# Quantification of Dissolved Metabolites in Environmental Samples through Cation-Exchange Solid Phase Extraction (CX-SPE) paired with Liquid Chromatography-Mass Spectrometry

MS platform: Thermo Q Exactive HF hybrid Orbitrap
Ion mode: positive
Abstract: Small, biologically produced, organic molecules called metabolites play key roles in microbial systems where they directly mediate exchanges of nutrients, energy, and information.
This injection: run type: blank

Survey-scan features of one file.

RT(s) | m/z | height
1274 | 222.950 | 1.7e4
1275 | 186.912 | 4.2e4
1276 | 449.338 | 4.0e4
1276 | 129.957 | 4.0e4
1276 | 226.904 | 3.9e4
1276 | 149.060 | 1.7e4
1277 | 145.076 | 9.3e4
1277 | 180.982 | 2.2e4
1277 | 206.046 | 1.5e4
1278 | 119.040 | 3.2e4
1278 | 136.950 | 2.2e4
1279 | 60.067 | 9.2e4
1279 | 202.933 | 3.0e4
1279 | 103.095 | 1.4e4
1280 | 198.001 | 2.3e4
1280 | 304.860 | 1.7e4
1281 | 398.840 | 1.8e4
1282 | 202.922 | 8.2e4
1283 | 212.212 | 2.1e4
1283 | 412.815 | 1.5e4
1285 | 340.882 | 8.2e4
1285 | 202.180 | 2.0e4
1285 | 486.865 | 1.8e4
1286 | 181.033 | 8.8e4
1286 | 318.900 | 5.8e4
1286 | 290.884 | 3.2e4
1287 | 123.041 | 2.5e4
1287 | 142.948 | 2.4e4
1287 | 121.966 | 2.0e4
1288 | 296.918 | 5.4e4
1288 | 268.893 | 4.4e4
1288 | 161.050 | 4.2e4
1288 | 203.956 | 2.4e4
1288 | 116.002 | 2.4e4
1288 | 296.044 | 1.8e4
1288 | 382.849 | 1.8e4
1289 | 143.040 | 1.0e5
1289 | 197.017 | 1.7e4
1292 | 90.055 | 1.3e5
1292 | 143.081 | 1.2e5
1292 | 123.092 | 8.6e4
1292 | 139.086 | 7.9e4
1292 | 86.072 | 7.0e4
1292 | 195.124 | 6.5e4
1292 | 98.097 | 6.4e4
1292 | 121.076 | 5.8e4
1292 | 134.071 | 5.3e4
1292 | 164.136 | 1.6e4
